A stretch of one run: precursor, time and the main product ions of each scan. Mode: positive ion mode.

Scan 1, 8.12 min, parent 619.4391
125.9918:39
245.9371:22
247.9344:21
248.9815:23
269.9384:35
274.9331:23
287.9503:22
288.9365:23
289.9432:75
290.9262:35
291.9383:22
309.9518:26
311.9512:22
329.9579:22
331.9536:98
333.9482:42
351.9615:67
353.9550:37
373.9658:41
391.9779:24
393.9701:181
395.9648:29
411.9836:26
413.9772:114
415.9744:104
455.9878:178
457.9807:29
475.9959:172
477.9901:355
478.9786:34
494.0024:29
540.0065:921
541.0056:66
558.0148:279
559.0201:24
619.4396:999

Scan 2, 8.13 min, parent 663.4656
158.9635:26
167.1045:28
622.0356:29
661.4210:79
663.4659:999

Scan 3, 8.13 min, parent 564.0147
144.0772:80
281.2925:80
333.1921:89
503.3132:76
561.3334:97
561.3704:132
562.3397:140
564.0134:999

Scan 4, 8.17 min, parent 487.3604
263.0474:66
264.0501:10
281.0641:5
305.1583:9
319.1097:131
320.1114:40
375.1713:233
376.1736:53
377.1745:9
393.1899:6
431.2352:23
487.3612:999

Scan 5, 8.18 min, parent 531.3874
187.1092:18
189.1646:15
191.1784:13
205.1200:18
219.1367:13
349.1845:22
375.1712:24
376.1754:11
451.3229:26
469.3319:28
511.3430:15
513.3546:14
529.3547:40
531.3878:999

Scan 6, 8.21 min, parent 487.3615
263.0460:330
264.0495:61
319.1103:614
320.1108:138
337.1201:27
375.1721:999
376.1731:193
377.1763:39
431.2353:97
487.3606:627

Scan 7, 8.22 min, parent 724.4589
313.2779:51
333.1968:40
531.2578:49
535.3301:50
721.4524:181
721.5089:62
722.4423:65
724.4589:999

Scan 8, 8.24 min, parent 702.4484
133.1007:36
184.0737:40
347.2331:44
531.2608:61
699.4049:40
700.4528:44
702.4449:999

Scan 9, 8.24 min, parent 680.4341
125.0971:37
227.1285:75
415.2307:44
493.3219:47
677.4269:58
677.4828:92
678.4633:41
680.4329:999

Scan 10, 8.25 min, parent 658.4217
165.1292:35
181.0849:56
227.1296:43
259.1132:35
531.2638:98
655.4236:53
658.4189:999

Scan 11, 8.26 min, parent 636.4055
128.9547:45
283.2654:104
317.1725:87
633.3959:163
634.4356:44
636.4067:999

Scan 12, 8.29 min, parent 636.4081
283.2686:57
311.2971:86
312.3000:51
317.1693:48
333.1828:70
541.2840:51
619.1745:52
633.4302:139
634.4345:66
636.4037:999

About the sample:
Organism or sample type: Homo sapiens
MS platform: maXis
Preparation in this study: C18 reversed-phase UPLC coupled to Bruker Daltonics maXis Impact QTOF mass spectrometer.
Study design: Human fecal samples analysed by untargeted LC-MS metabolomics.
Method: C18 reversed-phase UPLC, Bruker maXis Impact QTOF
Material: feces
Title: ONR - Human- QTOF
Tags: human, fecal
